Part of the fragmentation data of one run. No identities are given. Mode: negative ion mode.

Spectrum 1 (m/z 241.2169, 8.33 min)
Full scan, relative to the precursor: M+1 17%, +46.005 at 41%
    241.2169/999

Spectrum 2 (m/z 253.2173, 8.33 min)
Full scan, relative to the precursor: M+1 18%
    235.2052/20
    253.2167/999

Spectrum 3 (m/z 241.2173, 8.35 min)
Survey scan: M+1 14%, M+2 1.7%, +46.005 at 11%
    196.6582/71
    241.2172/999

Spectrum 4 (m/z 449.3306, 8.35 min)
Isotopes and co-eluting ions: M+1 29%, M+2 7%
    433.2636/68
    449.3305/999

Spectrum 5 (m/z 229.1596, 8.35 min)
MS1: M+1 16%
    106.0407/238
    229.1599/999

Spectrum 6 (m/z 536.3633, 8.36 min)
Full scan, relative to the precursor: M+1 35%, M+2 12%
    124.0533/221
    126.9043/999
    255.2329/394
    360.2630/279
    371.4531/240
    536.3643/831

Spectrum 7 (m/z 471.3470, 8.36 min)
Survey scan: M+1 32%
    126.9056/202
    151.0841/128
    410.2613/135
    471.3453/999

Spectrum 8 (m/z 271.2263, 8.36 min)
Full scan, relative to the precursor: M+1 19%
    223.2048/58
    225.2229/999
    226.2253/120
    227.1998/61
    271.2275/408

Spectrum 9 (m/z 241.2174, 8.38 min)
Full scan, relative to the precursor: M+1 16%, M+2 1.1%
    241.2175/999

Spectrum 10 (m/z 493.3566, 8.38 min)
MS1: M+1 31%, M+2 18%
    126.9060/151
    255.2331/356
    493.3549/999

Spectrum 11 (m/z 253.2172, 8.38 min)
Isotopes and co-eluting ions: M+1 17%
    253.2177/999

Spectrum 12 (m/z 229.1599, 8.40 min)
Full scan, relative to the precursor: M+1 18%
    228.2039/242
    229.1595/999

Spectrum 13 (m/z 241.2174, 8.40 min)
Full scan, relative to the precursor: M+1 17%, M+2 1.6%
    241.2170/999

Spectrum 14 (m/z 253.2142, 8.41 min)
    235.2011/39
    253.2174/999

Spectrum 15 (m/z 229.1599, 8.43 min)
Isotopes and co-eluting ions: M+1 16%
    160.8641/30
    229.1600/999

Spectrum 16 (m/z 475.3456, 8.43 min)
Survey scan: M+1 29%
    221.1214/53
    258.3423/52
    475.3449/999

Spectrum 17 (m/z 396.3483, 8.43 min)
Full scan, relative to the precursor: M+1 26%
    130.0870/999
    352.3631/372
    396.3460/891

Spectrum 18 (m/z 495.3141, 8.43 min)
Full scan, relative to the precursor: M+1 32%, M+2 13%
    253.2194/119
    331.2585/95
    495.3154/999

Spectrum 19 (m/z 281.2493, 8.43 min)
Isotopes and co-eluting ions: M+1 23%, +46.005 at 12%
    281.2498/999

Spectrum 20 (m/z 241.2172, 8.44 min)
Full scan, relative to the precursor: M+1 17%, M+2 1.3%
    223.0624/101
    241.2186/999

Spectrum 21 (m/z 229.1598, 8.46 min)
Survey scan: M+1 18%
    228.2058/71
    229.1600/999

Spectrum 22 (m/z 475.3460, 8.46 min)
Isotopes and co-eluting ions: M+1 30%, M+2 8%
    447.3478/40
    475.3458/999

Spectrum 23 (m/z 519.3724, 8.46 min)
    126.9051/183
    473.3867/150
    519.3759/999

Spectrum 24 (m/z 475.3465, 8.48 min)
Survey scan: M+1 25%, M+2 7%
    473.3855/74
    475.3455/999

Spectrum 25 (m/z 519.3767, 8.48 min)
    249.1464/291
    473.3793/377
    519.3725/999

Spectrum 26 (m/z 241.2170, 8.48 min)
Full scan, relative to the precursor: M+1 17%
    241.2168/999

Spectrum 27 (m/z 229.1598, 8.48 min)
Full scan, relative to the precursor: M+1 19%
    112.9870/82
    229.1609/999

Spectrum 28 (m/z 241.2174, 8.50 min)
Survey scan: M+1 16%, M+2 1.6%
    223.2075/14
    241.2173/999

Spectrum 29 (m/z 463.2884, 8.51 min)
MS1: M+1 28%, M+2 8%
    303.2270/65
    463.2887/999

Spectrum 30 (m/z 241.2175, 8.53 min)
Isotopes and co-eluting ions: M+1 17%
    129.4259/17
    241.2169/999

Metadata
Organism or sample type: Asparagopsis taxiformis
Instrument: Bruker timsTOF
Preparation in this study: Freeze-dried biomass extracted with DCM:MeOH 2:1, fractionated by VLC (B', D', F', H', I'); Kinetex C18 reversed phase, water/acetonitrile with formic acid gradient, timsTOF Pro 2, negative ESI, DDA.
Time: Summer
Sampling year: 2021
Material: gametophyte thalli
This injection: temp: 29; sample source: sample
Data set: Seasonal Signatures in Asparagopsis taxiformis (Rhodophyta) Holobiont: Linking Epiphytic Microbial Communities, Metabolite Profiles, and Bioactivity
